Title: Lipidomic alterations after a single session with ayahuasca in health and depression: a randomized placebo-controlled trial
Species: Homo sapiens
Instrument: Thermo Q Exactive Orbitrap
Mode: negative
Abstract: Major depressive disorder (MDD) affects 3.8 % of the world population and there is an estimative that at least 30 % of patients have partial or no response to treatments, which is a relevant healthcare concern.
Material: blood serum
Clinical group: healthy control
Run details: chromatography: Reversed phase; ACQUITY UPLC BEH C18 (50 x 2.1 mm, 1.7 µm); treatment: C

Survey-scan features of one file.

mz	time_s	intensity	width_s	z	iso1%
111.020	125	6.6e4	79	-	-
122.025	125	8.3e4	27	-	-
146.960	126	1.2e5	7	-	-
172.950	126	9.1e4	6	-	-
475.853	126	8.1e4	66	-	-
603.317	126	7.7e4	4	-	-
519.279	127	8.4e4	5	-	-
470.885	127	6.3e4	12	-	-
267.233	128	6.5e4	42	-	-
228.205	129	2.2e5	10	-	-
153.092	129	7.7e4	16	-	-
255.124	129	7.0e4	73	-	-
287.044	129	6.6e4	25	-	-
116.080	130	7.2e4	86	-	-
202.026	130	6.4e4	7	-	-
547.260	131	7.1e4	27	-	-
147.013	131	6.3e4	14	-	-
467.312	132	2.1e5	7	-	-
327.233	132	2.1e5	6	-	-
146.971	132	1.2e5	33	-	-
172.965	132	8.4e4	7	-	-
140.973	133	1.4e5	16	-	-
172.950	133	8.7e4	22	-	-
131.035	133	7.8e4	65	-	-
452.294	133	7.6e4	44	-	-
128.005	134	6.5e4	32	-	-
139.077	134	7.2e4	38	-	-
275.971	135	8.6e4	26	-	-
136.936	136	9.2e4	50	-	-
172.965	136	8.8e4	6	-	-
334.938	137	7.9e4	49	-	-
387.202	137	6.8e4	53	-	-
229.108	137	6.7e4	18	-	-
134.865	139	6.4e4	39	-	-
141.012	139	3.0e5	17	-	-
141.026	140	7.5e4	43	-	-
172.965	141	8.9e4	13	-	-
509.812	141	6.4e4	25	-	-
337.236	142	6.3e4	20	-	-
373.187	143	7.5e4	59	-	-
245.103	143	6.6e4	7	-	-
392.851	143	6.5e4	31	-	-
361.187	144	7.2e4	17	-	-
227.092	144	6.7e4	62	-	-
408.879	145	7.2e4	32	-	-
218.963	145	1.0e5	15	-	-
375.166	145	7.7e4	77	-	-
141.012	146	2.9e5	16	-	-
345.192	146	6.8e4	8	-	-
415.234	146	6.5e4	39	-	-
175.954	147	7.1e4	24	-	-
431.835	148	7.4e4	78	-	-
333.155	148	6.6e4	19	-	-
169.936	148	6.5e4	21	-	-
141.062	148	1.4e5	21	-	-
147.013	148	6.4e4	25	-	-
436.858	151	9.6e4	89	-	-
275.971	151	8.4e4	39	-	-
139.077	151	7.5e4	22	-	-
141.012	154	2.8e5	13	-	-
372.865	154	1.7e5	87	-	-
114.936	154	9.0e4	35	-	-
537.346	154	7.6e4	47	-	-
381.032	154	7.2e4	10	-	-
300.912	154	9.8e4	44	-	-
125.900	154	8.2e4	40	-	-
259.155	154	8.0e4	26	-	-
276.968	154	6.2e4	16	-	-
257.103	156	8.2e4	62	-	-
412.824	156	8.1e4	6	-	-
471.882	156	6.4e4	27	-	-
303.233	157	2.6e5	7	-	-
141.063	157	1.2e5	7	-	-
303.145	157	6.4e4	30	-	-
183.033	157	6.3e4	5	-	-
253.144	157	7.4e4	98	-	-
271.228	158	8.1e4	50	-	-
172.950	159	9.1e4	58	-	-
146.918	159	6.9e4	27	-	-
140.972	160	1.4e5	33	-	-
550.769	160	7.6e4	60	-	-
382.941	160	6.8e4	37	-	-
141.011	160	3.1e5	21	-	-
512.838	160	1.4e5	76	-	-
146.960	160	1.3e5	27	-	-
345.155	161	7.0e4	64	-	-
117.019	162	8.2e4	107	-	-
205.160	163	1.8e5	6	-	-
172.965	164	9.3e4	23	-	-
628.746	164	7.3e4	105	-	-
392.851	165	6.8e4	28	-	-
283.191	166	6.9e4	42	-	-
285.207	167	6.6e4	55	-	-
146.960	168	1.4e5	21	-	-
197.082	168	6.4e4	7	-	-
572.805	168	1.4e5	84	-	-
141.063	168	1.1e5	5	-	-
448.846	169	1.4e5	48	-	-
470.828	169	8.8e4	61	-	-
259.155	169	6.8e4	36	-	-
140.973	170	1.2e5	10	-	-
183.005	171	8.3e4	119	-	-
508.812	171	1.5e5	59	-	-
294.179	171	7.1e4	33	-	-
141.011	172	3.0e5	52	-	-
213.113	172	7.4e4	59	-	-
396.146	173	9.0e4	35	-	-
172.965	173	8.8e4	9	-	-
350.850	173	8.5e4	69	-	-
231.087	173	7.2e4	60	-	-
146.972	174	1.3e5	41	-	-
394.902	174	6.7e4	13	-	-
431.228	174	8.9e4	75	-	-
249.150	174	7.2e4	40	-	-
361.236	175	1.8e5	6	-	-
375.221	175	1.4e5	7	-	-
234.929	176	1.3e5	71	-	-
312.899	177	3.0e5	90	-	-
141.026	177	8.0e4	26	-	-
153.092	177	6.5e4	41	-	-
352.857	177	9.3e4	58	-	-
397.931	177	7.2e4	24	-	-
113.024	177	6.5e4	19	-	-
294.888	178	3.0e5	84	-	-
235.921	178	7.8e4	31	-	-
215.165	178	6.5e4	9	-	-
430.835	179	2.3e5	80	-	-
294.942	179	9.5e4	21	-	-
494.828	179	1.4e5	67	-	-
358.952	179	7.2e4	5	-	-
142.012	179	6.8e4	30	-	-
367.886	179	6.4e4	28	-	-
175.954	179	6.4e4	25	-	-
293.945	180	1.1e5	34	-	-
452.873	180	9.5e4	74	-	-
496.890	180	7.1e4	12	-	-
149.061	180	6.9e4	42	-	-
248.080	181	1.1e5	42	-	-
274.879	181	9.8e4	35	-	-
172.966	181	9.4e4	10	-	-
290.883	181	7.3e4	97	-	-
357.974	181	6.2e4	10	-	-
146.972	182	1.4e5	25	-	-
334.938	182	7.2e4	8	-	-
471.882	182	6.6e4	24	-	-
127.076	182	8.3e4	30	-	-
376.944	183	7.8e4	21	-	-
412.824	184	7.2e4	24	-	-
165.019	185	8.5e4	60	-	-
333.155	185	7.4e4	12	-	-
519.279	185	8.3e4	36	-	-
393.904	186	1.9e5	144	-	-
146.960	186	1.4e5	7	-	-
125.900	186	1.1e5	36	-	-
301.129	186	7.5e4	22	-	-
442.866	187	1.8e5	95	-	-
141.063	187	1.2e5	7	-	-
337.143	187	7.8e4	6	-	-
161.045	188	7.4e4	52	-	-
426.853	188	7.4e4	28	-	-
229.144	188	7.2e4	134	-	-
458.010	188	6.6e4	16	-	-
231.943	188	6.4e4	7	-	-
347.171	188	9.8e4	10	-	-
113.024	188	6.3e4	15	-	-
358.951	189	7.7e4	21	-	-
357.192	189	6.4e4	19	-	-
295.920	190	2.3e5	173	-	-
290.169	190	8.4e4	22	-	-
243.160	190	8.2e4	45	-	-
147.970	191	7.7e4	24	-	-
235.170	191	7.1e4	8	-	-
468.837	191	6.4e4	4	-	-
351.221	191	7.4e4	38	-	-
272.923	192	6.5e4	4	-	-
147.013	194	8.2e4	277	-	-
221.067	194	7.6e4	41	-	-
257.103	194	7.1e4	19	-	-
258.916	194	6.3e4	16	-	-
412.895	194	2.2e5	17	-	-
141.012	194	2.1e5	22	-	-
331.176	194	7.4e4	38	-	-
249.149	195	9.2e4	21	-	-
382.012	196	1.6e5	47	-	-
289.908	196	1.5e5	129	-	-
336.894	196	1.4e5	75	-	-
214.968	196	6.3e4	4	-	-
236.953	197	1.6e5	124	-	-
276.931	197	1.2e5	67	-	-
286.951	197	9.9e4	21	-	-
275.971	197	7.8e4	13	-	-
111.020	197	7.5e4	46	-	-
215.165	197	7.1e4	7	-	-
183.033	197	6.6e4	18	-	-
165.041	197	6.5e4	3	-	-
436.858	197	6.4e4	7	-	-
256.919	197	1.7e5	61	-	-
468.836	197	9.2e4	10	-	-
255.124	197	7.5e4	18	-	-
301.078	197	6.3e4	9	-	-
